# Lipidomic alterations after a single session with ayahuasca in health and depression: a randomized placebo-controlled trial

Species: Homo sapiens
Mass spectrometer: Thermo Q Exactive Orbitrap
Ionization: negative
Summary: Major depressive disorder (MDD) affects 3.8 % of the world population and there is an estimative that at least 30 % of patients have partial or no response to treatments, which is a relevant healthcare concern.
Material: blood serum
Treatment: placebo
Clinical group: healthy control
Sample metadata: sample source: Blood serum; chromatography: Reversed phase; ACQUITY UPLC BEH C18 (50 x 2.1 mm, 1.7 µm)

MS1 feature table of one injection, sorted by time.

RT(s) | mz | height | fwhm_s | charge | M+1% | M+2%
487 | 201.0770 | 1.3e5 | 17 | - | - | -
487 | 568.2257 | 1.2e5 | 10 | - | - | -
487 | 223.0281 | 1.0e5 | 26 | - | - | -
487 | 407.1860 | 1.0e5 | 11 | - | - | -
487 | 319.0336 | 9.6e4 | 12 | - | - | -
487 | 468.0133 | 9.4e4 | 7 | - | - | -
487 | 249.1498 | 9.3e4 | 4 | - | - | -
487 | 352.9490 | 9.0e4 | 10 | - | - | -
487 | 137.0274 | 2.9e5 | 4 | - | - | -
487 | 465.0398 | 2.8e5 | 11 | - | - | -
487 | 299.1497 | 1.5e5 | 14 | - | - | -
487 | 445.2427 | 1.3e5 | 18 | - | - | -
487 | 641.2610 | 1.1e5 | 9 | - | - | -
488 | 763.5877 | 1.8e5 | 23 | - | - | -
488 | 259.1186 | 1.3e5 | 18 | - | - | -
488 | 375.1661 | 1.2e5 | 16 | - | - | -
488 | 543.3200 | 1.0e5 | 15 | - | - | -
488 | 225.1494 | 9.5e4 | 7 | - | - | -
489 | 141.0112 | 3.0e5 | 21 | - | - | -
489 | 685.5999 | 2.1e5 | 13 | - | - | -
489 | 199.1340 | 1.6e5 | 29 | - | - | -
489 | 661.5504 | 1.4e5 | 11 | - | - | -
489 | 141.0090 | 1.1e5 | 6 | - | - | -
489 | 396.9832 | 8.8e4 | 6 | - | - | -
490 | 186.1136 | 8.9e4 | 7 | - | - | -
490 | 315.1807 | 8.5e4 | 10 | - | - | -
490 | 445.2663 | 2.3e5 | 14 | - | - | -
490 | 248.0800 | 1.8e5 | 11 | - | - | -
490 | 315.1450 | 1.7e5 | 23 | - | - | -
490 | 125.0431 | 1.0e5 | 19 | - | - | -
490 | 345.2280 | 1.0e5 | 4 | - | - | -
491 | 234.1579 | 2.1e5 | 45 | - | - | -
491 | 140.9127 | 9.9e4 | 7 | - | - | -
492 | 173.0820 | 1.4e5 | 9 | - | - | -
492 | 137.0274 | 3.5e5 | 6 | - | - | -
493 | 401.2186 | 1.4e5 | 26 | - | - | -
493 | 159.9755 | 1.4e5 | 17 | - | - | -
494 | 217.0136 | 2.5e5 | 7 | - | - | -
494 | 857.5188 | 2.3e5 | 6 | - | - | -
494 | 446.2609 | 1.6e5 | 14 | - | - | -
494 | 391.2891 | 1.2e5 | 5 | - | - | -
494 | 127.0765 | 1.1e5 | 12 | - | - | -
495 | 843.5933 | 4.0e5 | 29 | - | - | -
495 | 228.2049 | 3.0e5 | 19 | - | - | -
495 | 379.2520 | 2.5e5 | 61 | - | - | -
495 | 245.9969 | 1.6e5 | 24 | - | - | -
495 | 411.3483 | 1.6e5 | 21 | - | - | -
495 | 681.5780 | 1.5e5 | 10 | - | - | -
495 | 357.1917 | 1.3e5 | 15 | - | - | -
495 | 466.5782 | 1.2e5 | 6 | - | - | -
495 | 671.2953 | 9.0e4 | 6 | - | - | -
495 | 407.2651 | 2.7e5 | 12 | - | - | -
495 | 397.3315 | 1.8e5 | 15 | - | - | -
495 | 485.3068 | 1.6e5 | 9 | - | - | -
495 | 343.1757 | 1.6e5 | 14 | - | - | -
495 | 215.1289 | 1.5e5 | 29 | - | - | -
495 | 509.3503 | 1.5e5 | 15 | - | - | -
495 | 187.1340 | 1.1e5 | 11 | - | - | -
495 | 257.1031 | 1.0e5 | 7 | - | - | -
495 | 341.1961 | 1.0e5 | 7 | - | - | -
496 | 253.2173 | 2.7e5 | 30 | - | - | -
496 | 267.2330 | 1.9e5 | 55 | - | - | -
496 | 833.5179 | 1.8e5 | 6 | - | - | -
496 | 257.2395 | 1.5e5 | 28 | - | - | -
496 | 229.1079 | 1.1e5 | 15 | - | - | -
496 | 408.2863 | 1.1e5 | 5 | - | - | -
496 | 484.3127 | 1.1e5 | 7 | - | - | -
497 | 438.2774 | 2.0e5 | 14 | - | - | -
497 | 415.2329 | 1.8e5 | 15 | - | - | -
497 | 517.2799 | 1.7e5 | 7 | - | - | -
497 | 201.0768 | 1.6e5 | 5 | - | - | -
497 | 301.0106 | 1.2e5 | 12 | - | - | -
497 | 291.0076 | 1.2e5 | 10 | - | - | -
498 | 239.1288 | 1.6e5 | 7 | - | - | -
498 | 449.0987 | 1.6e5 | 15 | - | - | -
498 | 178.0955 | 1.4e5 | 12 | - | - | -
498 | 391.9086 | 1.4e5 | 6 | - | - | -
498 | 592.3209 | 1.2e5 | 8 | - | - | -
498 | 217.1080 | 1.1e5 | 6 | - | - | -
498 | 158.9889 | 1.1e5 | 8 | - | - | -
498 | 604.2528 | 1.8e5 | 12 | - | - | -
498 | 434.9331 | 1.8e5 | 27 | - | - | -
498 | 127.9965 | 1.5e5 | 19 | - | - | -
498 | 227.1289 | 1.3e5 | 12 | - | - | -
498 | 146.9695 | 1.1e5 | 6 | - | - | -
498 | 301.1292 | 1.1e5 | 10 | - | - | -
498 | 227.0926 | 1.1e5 | 7 | - | - | -
498 | 345.1917 | 1.1e5 | 3 | - | - | -
499 | 242.2207 | 3.2e5 | 38 | - | - | -
499 | 597.2176 | 2.4e5 | 49 | - | - | -
499 | 465.2051 | 1.5e5 | 4 | - | - | -
499 | 141.0243 | 1.4e5 | 72 | - | - | -
499 | 241.1808 | 1.4e5 | 18 | - | - | -
500 | 588.3068 | 1.5e5 | 7 | - | - | -
500 | 186.1136 | 1.5e5 | 9 | - | - | -
500 | 127.0400 | 1.4e5 | 48 | - | - | -
500 | 204.0263 | 1.3e5 | 4 | - | - | -
500 | 358.9458 | 1.2e5 | 9 | - | - | -
500 | 137.0274 | 4.0e5 | 7 | - | - | -
500 | 351.2206 | 2.0e5 | 43 | - | - | -
500 | 285.2071 | 1.7e5 | 27 | - | - | -
500 | 731.4767 | 1.7e5 | 4 | - | - | -
500 | 479.2869 | 1.4e5 | 12 | - | - | -
500 | 413.2208 | 1.0e5 | 8 | - | - | -
500 | 371.2076 | 1.0e5 | 8 | - | - | -
500 | 364.9859 | 9.8e4 | 7 | - | - | -
500 | 333.1551 | 9.7e4 | 9 | - | - | -
500 | 283.1550 | 9.7e4 | 3 | - | - | -
501 | 414.8867 | 2.5e5 | 72 | - | - | -
501 | 318.9950 | 2.1e5 | 14 | - | - | -
501 | 116.9285 | 2.0e5 | 38 | - | - | -
501 | 298.1565 | 1.9e5 | 21 | - | - | -
501 | 319.0336 | 1.8e5 | 15 | - | - | -
501 | 125.0971 | 1.7e5 | 28 | - | - | -
501 | 789.6125 | 1.7e5 | 32 | - | - | -
501 | 485.2133 | 1.6e5 | 14 | - | - | -
501 | 302.9989 | 1.6e5 | 16 | - | - | -
501 | 280.2362 | 1.6e5 | 33 | - | - | -
501 | 408.2865 | 1.4e5 | 4 | - | - | -
501 | 403.1964 | 1.3e5 | 8 | - | - | -
501 | 415.1974 | 1.3e5 | 4 | - | - | -
501 | 257.1032 | 1.1e5 | 5 | - | - | -
501 | 278.0006 | 1.1e5 | 5 | - | - | -
501 | 255.9486 | 1.0e5 | 7 | - | - | -
501 | 313.1293 | 8.8e4 | 5 | - | - | -
502 | 135.0452 | 2.4e5 | 54 | - | - | -
502 | 331.1398 | 1.7e5 | 27 | - | - | -
502 | 466.0418 | 1.5e5 | 21 | - | - | -
502 | 437.0254 | 1.5e5 | 18 | - | - | -
502 | 535.4721 | 1.3e5 | 11 | - | - | -
502 | 216.9176 | 1.3e5 | 28 | - | - | -
502 | 457.2813 | 1.1e5 | 14 | - | - | -
503 | 465.4301 | 4.7e5 | 20 | 1 | 31 | -
503 | 487.2094 | 1.7e5 | 21 | - | - | -
503 | 243.1238 | 1.7e5 | 44 | - | - | -
503 | 412.8960 | 1.3e5 | 6 | - | - | -
503 | 259.1187 | 1.2e5 | 6 | - | - | -
503 | 465.3901 | 1.2e5 | 9 | - | - | -
503 | 183.0047 | 1.1e5 | 8 | - | - | -
503 | 509.3346 | 1.1e5 | 6 | - | - | -
503 | 187.0976 | 2.8e5 | 11 | - | - | -
503 | 381.3376 | 2.8e5 | 35 | - | - | -
503 | 647.5110 | 2.5e5 | 35 | - | - | -
503 | 241.1446 | 1.7e5 | 31 | - | - | -
503 | 140.9721 | 1.6e5 | 36 | - | - | -
503 | 312.2987 | 1.5e5 | 9 | - | - | -
504 | 137.0274 | 4.4e5 | 8 | - | - | -
504 | 521.2774 | 3.4e5 | 38 | - | - | -
504 | 529.2685 | 1.7e5 | 13 | - | - | -
504 | 209.0043 | 1.4e5 | 21 | - | - | -
504 | 663.5288 | 1.2e5 | 7 | - | - | -
505 | 396.9835 | 1.4e5 | 4 | - | - | -
506 | 841.5783 | 3.0e5 | 16 | - | - | -
506 | 565.2674 | 2.3e5 | 41 | - | - | -
506 | 203.0296 | 1.8e5 | 17 | - | - | -
506 | 112.0016 | 1.6e5 | 10 | - | - | -
506 | 141.0242 | 1.3e5 | 4 | - | - | -
506 | 415.2329 | 1.3e5 | 5 | - | - | -
506 | 327.2539 | 1.3e5 | 7 | - | - | -
506 | 259.1551 | 1.2e5 | 20 | - | - | -
506 | 157.0505 | 1.6e5 | 9 | - | - | -
506 | 543.3209 | 1.1e5 | 7 | - | - | -
506 | 441.0180 | 1.1e5 | 6 | - | - | -
507 | 481.2220 | 4.4e5 | 4 | - | - | -
507 | 299.1499 | 1.9e5 | 25 | - | - | -
507 | 347.1713 | 1.3e5 | 14 | - | - | -
507 | 423.2602 | 1.2e5 | 9 | - | - | -
508 | 480.2254 | 3.4e5 | 5 | - | - | -
508 | 466.3372 | 2.8e5 | 7 | - | - | -
508 | 126.9050 | 2.4e5 | 20 | - | - | -
508 | 466.3538 | 2.3e5 | 6 | - | - | -
508 | 563.2343 | 1.9e5 | 4 | - | - | -
508 | 478.3260 | 1.9e5 | 7 | - | - | -
508 | 588.3068 | 1.8e5 | 12 | - | - | -
508 | 300.2625 | 1.8e5 | 17 | - | - | -
508 | 159.9755 | 1.6e5 | 9 | - | - | -
508 | 194.9886 | 1.5e5 | 9 | - | - | -
508 | 243.1603 | 1.5e5 | 7 | - | - | -
508 | 485.2135 | 1.4e5 | 6 | - | - | -
508 | 323.2203 | 1.3e5 | 8 | - | - | -
508 | 387.3295 | 1.1e5 | 9 | - | - | -
508 | 341.2339 | 1.1e5 | 4 | - | - | -
509 | 375.2028 | 1.6e5 | 7 | - | - | -
509 | 173.1182 | 1.3e5 | 41 | - | - | -
509 | 793.5676 | 3.0e5 | 11 | - | - | -
509 | 300.0810 | 2.1e5 | 16 | - | - | -
509 | 116.0799 | 1.5e5 | 33 | - | - | -
511 | 509.3507 | 2.5e5 | 6 | - | - | -
511 | 196.9942 | 1.8e5 | 22 | - | - | -
511 | 199.1342 | 1.5e5 | 5 | - | - | -
511 | 394.9811 | 1.4e5 | 9 | - | - | -
511 | 433.3162 | 1.4e5 | 11 | - | - | -
511 | 116.4532 | 1.3e5 | 84 | - | - | -
511 | 346.8782 | 1.0e5 | 7 | - | - | -
511 | 844.6067 | 4.8e5 | 7 | - | - | -
511 | 816.5759 | 4.8e5 | 3 | - | - | -
511 | 487.2896 | 4.2e5 | 4 | - | - | -
511 | 137.0273 | 3.8e5 | 4 | - | - | -
511 | 625.2866 | 3.1e5 | 17 | - | - | -
511 | 694.2475 | 3.0e5 | 14 | - | - | -
511 | 537.4876 | 2.5e5 | 29 | - | - | -
511 | 717.4621 | 2.4e5 | 33 | - | - | -
511 | 463.2930 | 2.3e5 | 40 | - | - | -
511 | 605.2523 | 2.1e5 | 7 | - | - | -
511 | 327.2540 | 2.1e5 | 5 | - | - | -
511 | 336.9643 | 2.0e5 | 32 | - | - | -
511 | 517.3015 | 1.8e5 | 9 | - | - | -
511 | 141.0920 | 1.8e5 | 34 | - | - | -
511 | 418.3258 | 1.8e5 | 4 | - | - | -
511 | 519.3495 | 1.8e5 | 8 | - | - | -
511 | 168.0195 | 1.6e5 | 4 | - | - | -
511 | 509.3339 | 1.5e5 | 7 | - | - | -
511 | 264.9463 | 1.3e5 | 17 | - | - | -
512 | 659.5497 | 4.2e5 | 26 | - | - | -
512 | 411.3482 | 2.2e5 | 19 | - | - | -
512 | 126.9872 | 2.2e5 | 5 | - | - | -
512 | 215.1289 | 2.1e5 | 7 | - | - | -
512 | 369.3013 | 1.9e5 | 20 | - | - | -
512 | 315.1449 | 1.7e5 | 8 | - | - | -
513 | 391.3055 | 3.9e5 | 32 | - | - | -
513 | 693.3021 | 1.9e5 | 9 | - | - | -
513 | 224.9930 | 1.7e5 | 17 | - | - | -
514 | 242.1761 | 3.3e5 | 10 | - | - | -
514 | 495.3177 | 1.8e5 | 50 | - | - | -
514 | 466.0381 | 1.6e5 | 7 | - | - | -
514 | 407.1865 | 1.5e5 | 12 | - | - | -
514 | 356.9646 | 1.2e5 | 9 | - | - | -
514 | 423.3841 | 4.9e5 | 14 | - | - | -
514 | 544.2310 | 3.6e5 | 45 | - | - | -
514 | 141.0113 | 3.5e5 | 40 | - | - | -
514 | 515.2812 | 3.2e5 | 31 | - | - | -
514 | 691.5597 | 3.2e5 | 11 | - | - | -
514 | 621.2074 | 3.2e5 | 6 | - | - | -
514 | 522.2386 | 2.8e5 | 52 | - | - | -
514 | 202.0296 | 2.6e5 | 7 | - | - | -
514 | 466.5765 | 2.3e5 | 60 | - | - | -
514 | 270.2522 | 2.1e5 | 30 | - | - | -
514 | 213.0153 | 2.0e5 | 10 | - | - | -
514 | 687.5417 | 2.0e5 | 8 | - | - | -
514 | 301.1656 | 1.9e5 | 29 | - | - | -
514 | 314.9805 | 1.9e5 | 20 | - | - | -
514 | 359.1709 | 1.9e5 | 45 | - | - | -
514 | 532.2868 | 1.7e5 | 21 | - | - | -
514 | 123.9020 | 1.7e5 | 27 | - | - | -
514 | 231.0873 | 1.3e5 | 6 | - | - | -
514 | 343.1759 | 1.2e5 | 6 | - | - | -
515 | 660.5532 | 2.3e5 | 29 | - | - | -
515 | 517.2798 | 2.1e5 | 17 | - | - | -
515 | 257.2395 | 1.8e5 | 6 | - | - | -
515 | 396.9837 | 1.6e5 | 9 | - | - | -
515 | 358.9456 | 1.5e5 | 30 | - | - | -
515 | 140.9720 | 1.5e5 | 14 | - | - | -
515 | 389.1820 | 1.5e5 | 12 | - | - | -
515 | 216.9164 | 1.5e5 | 11 | - | - | -
515 | 241.1445 | 1.3e5 | 6 | - | - | -
515 | 345.2283 | 1.2e5 | 11 | - | - | -
515 | 116.4550 | 1.1e5 | 6 | - | - | -
516 | 547.2958 | 4.6e5 | 12 | - | - | -
516 | 248.0799 | 1.8e5 | 9 | - | - | -
516 | 549.2944 | 1.7e5 | 6 | - | - | -
516 | 147.9629 | 1.6e5 | 7 | - | - | -
516 | 571.3151 | 1.4e5 | 7 | - | - | -
516 | 535.4711 | 1.2e5 | 4 | - | - | -
516 | 315.1810 | 1.0e5 | 6 | - | - | -
516 | 407.2933 | 2.0e5 | 4 | - | - | -
516 | 441.0184 | 2.0e5 | 5 | - | - | -
516 | 259.1554 | 1.3e5 | 5 | - | - | -
516 | 194.9888 | 1.0e5 | 7 | - | - | -
517 | 203.0294 | 2.1e5 | 10 | - | - | -
517 | 301.0109 | 1.3e5 | 5 | - | - | -
518 | 593.5151 | 2.0e5 | 15 | - | - | -
518 | 465.2342 | 1.6e5 | 6 | - | - | -
518 | 466.0458 | 1.5e5 | 6 | - | - | -
518 | 268.9015 | 9.8e4 | 4 | - | - | -
519 | 548.3141 | 3.1e5 | 14 | - | - | -
519 | 211.1339 | 1.9e5 | 52 | - | - | -
519 | 200.1738 | 1.7e5 | 22 | - | - | -
519 | 271.2282 | 1.7e5 | 42 | - | - | -
519 | 331.1399 | 1.6e5 | 11 | - | - | -
519 | 127.9965 | 1.6e5 | 14 | - | - | -
519 | 168.0197 | 1.4e5 | 5 | - | - | -
519 | 361.1869 | 1.4e5 | 5 | - | - | -
519 | 127.0764 | 9.0e4 | 7 | - | - | -
519 | 418.9135 | 2.3e5 | 8 | - | - | -
519 | 846.6217 | 2.0e5 | 7 | - | - | -
519 | 685.5995 | 1.6e5 | 6 | - | - | -
519 | 199.1339 | 1.3e5 | 5 | - | - | -
520 | 345.1555 | 2.0e5 | 33 | - | - | -
520 | 330.8928 | 1.8e5 | 5 | - | - | -
520 | 216.9189 | 1.8e5 | 30 | - | - | -
520 | 421.3095 | 1.5e5 | 3 | - | - | -
520 | 239.1289 | 1.3e5 | 4 | - | - | -
520 | 333.1553 | 1.1e5 | 6 | - | - | -
521 | 216.9919 | 3.9e5 | 47 | - | - | -
521 | 146.0247 | 2.1e5 | 17 | - | - | -
521 | 841.5777 | 1.9e5 | 13 | - | - | -
521 | 137.0274 | 3.4e5 | 13 | - | - | -
521 | 621.2616 | 2.8e5 | 24 | - | - | -
521 | 301.0776 | 1.5e5 | 9 | - | - | -
522 | 454.2916 | 4.0e5 | 30 | - | - | -
522 | 298.1564 | 1.9e5 | 23 | - | - | -
522 | 213.1133 | 1.6e5 | 8 | - | - | -
523 | 480.3251 | 4.1e5 | 75 | - | - | -
523 | 855.5919 | 2.9e5 | 27 | - | - | -
523 | 689.3640 | 2.5e5 | 7 | - | - | -
523 | 603.3059 | 2.4e5 | 4 | - | - | -
523 | 637.3053 | 2.4e5 | 22 | - | - | -
523 | 543.3203 | 2.4e5 | 13 | - | - | -
523 | 473.2819 | 1.9e5 | 5 | - | - | -
523 | 657.3713 | 1.9e5 | 13 | - | - | -
523 | 141.0615 | 1.8e5 | 56 | - | - | -
524 | 391.3159 | 3.7e5 | 12 | - | - | -
524 | 141.0114 | 3.6e5 | 19 | - | - | -
524 | 116.3283 | 3.0e5 | 61 | - | - | -
524 | 731.4775 | 2.7e5 | 10 | - | - | -
524 | 369.3010 | 2.5e5 | 6 | - | - | -
524 | 588.3070 | 2.4e5 | 11 | - | - | -
524 | 466.2649 | 2.4e5 | 14 | - | - | -
524 | 407.2938 | 2.4e5 | 5 | - | - | -
524 | 463.3281 | 2.2e5 | 21 | - | - | -
524 | 285.2075 | 2.0e5 | 12 | - | - | -
524 | 681.3016 | 2.0e5 | 4 | - | - | -
524 | 431.2278 | 1.9e5 | 30 | - | - | -
524 | 485.2138 | 1.8e5 | 9 | - | - | -
524 | 141.0224 | 3.9e5 | 22 | - | - | -
524 | 542.3005 | 3.3e5 | 11 | - | - | -
524 | 217.0135 | 3.1e5 | 10 | - | - | -
524 | 297.2799 | 2.7e5 | 86 | - | - | -
524 | 304.9642 | 2.5e5 | 53 | - | - | -
524 | 330.8927 | 1.9e5 | 14 | - | - | -
524 | 215.1288 | 1.8e5 | 11 | - | - | -
524 | 241.1445 | 1.5e5 | 7 | - | - | -
524 | 283.1913 | 1.5e5 | 11 | - | - | -
524 | 354.0144 | 1.4e5 | 6 | - | - | -
524 | 249.1499 | 1.4e5 | 5 | - | - | -
524 | 149.0094 | 1.2e5 | 5 | - | - | -
525 | 325.3112 | 4.2e5 | 38 | - | - | -
525 | 355.0106 | 3.2e5 | 12 | - | - | -
525 | 173.0819 | 2.1e5 | 11 | - | - | -
525 | 319.0337 | 2.1e5 | 19 | - | - | -
525 | 171.0663 | 2.0e5 | 6 | - | - | -
525 | 581.5155 | 1.5e5 | 9 | - | - | -
525 | 378.0592 | 1.4e5 | 15 | - | - | -
525 | 163.0400 | 1.3e5 | 12 | - | - | -
525 | 118.9182 | 1.3e5 | 12 | - | - | -
526 | 604.2524 | 4.1e5 | 19 | 1 | 34 | -
526 | 492.2467 | 2.8e5 | 35 | - | - | -
526 | 495.3449 | 2.6e5 | 6 | - | - | -
526 | 100.9336 | 2.4e5 | 33 | - | - | -
526 | 313.2385 | 1.6e5 | 4 | - | - | -
526 | 201.0768 | 1.5e5 | 15 | - | - | -
526 | 311.9018 | 1.5e5 | 6 | - | - | -
526 | 180.0666 | 1.5e5 | 8 | - | - | -
526 | 448.9974 | 1.4e5 | 8 | - | - | -
526 | 169.0169 | 1.0e5 | 7 | - | - | -
527 | 558.3005 | 1.6e5 | 11 | - | - | -
527 | 259.1187 | 1.4e5 | 3 | - | - | -
527 | 377.0035 | 2.7e5 | 14 | - | - | -
527 | 317.1604 | 2.1e5 | 34 | - | - | -
527 | 176.9810 | 2.0e5 | 4 | - | - | -
527 | 113.0608 | 1.7e5 | 20 | - | - | -
527 | 445.2433 | 1.5e5 | 6 | - | - | -
527 | 545.0141 | 1.2e5 | 9 | - | - | -
528 | 814.5604 | 3.0e5 | 30 | 1 | 46 | -
528 | 116.2039 | 1.7e5 | 59 | - | - | -
528 | 259.1554 | 1.5e5 | 10 | - | - | -
528 | 403.2333 | 1.3e5 | 6 | - | - | -
529 | 580.3391 | 3.4e5 | 5 | - | - | -
529 | 228.0454 | 2.1e5 | 65 | - | - | -
529 | 487.2093 | 1.9e5 | 20 | - | - | -
529 | 209.9689 | 1.8e5 | 8 | - | - | -
529 | 125.0971 | 1.4e5 | 9 | - | - | -
529 | 224.0232 | 1.0e5 | 4 | - | - | -
529 | 116.4550 | 8.9e4 | 5 | - | - | -
529 | 285.2707 | 2.6e5 | 35 | - | - | -
529 | 234.1579 | 2.2e5 | 59 | - | - | -
529 | 642.2643 | 1.9e5 | 4 | - | - | -
529 | 351.2203 | 1.5e5 | 11 | - | - | -
529 | 225.1130 | 1.3e5 | 10 | - | - | -
530 | 548.2978 | 2.5e5 | 29 | - | - | -
530 | 543.3206 | 1.8e5 | 6 | - | - | -
530 | 213.0153 | 1.8e5 | 10 | - | - | -
530 | 592.3206 | 1.8e5 | 7 | - | - | -
530 | 466.4333 | 1.8e5 | 6 | - | - | -
530 | 766.2874 | 1.7e5 | 4 | - | - | -
530 | 479.3054 | 1.4e5 | 4 | - | - | -
530 | 433.3166 | 1.3e5 | 9 | - | - | -
530 | 139.0766 | 1.2e5 | 4 | - | - | -
530 | 301.0109 | 1.0e5 | 5 | - | - | -
530 | 269.1394 | 1.0e5 | 6 | - | - | -
531 | 861.5499 | 5.0e5 | 5 | 1 | 51 | -
531 | 465.5814 | 4.3e5 | 10 | - | - | -
531 | 360.0168 | 2.2e5 | 17 | - | - | -
531 | 415.2333 | 1.8e5 | 15 | - | - | -
531 | 551.3428 | 1.7e5 | 15 | - | - | -
531 | 476.9855 | 1.4e5 | 9 | - | - | -
531 | 165.0407 | 1.3e5 | 7 | - | - | -
531 | 371.1703 | 1.2e5 | 6 | - | - | -
532 | 484.2645 | 2.9e5 | 47 | - | - | -
532 | 243.1601 | 2.7e5 | 27 | - | - | -
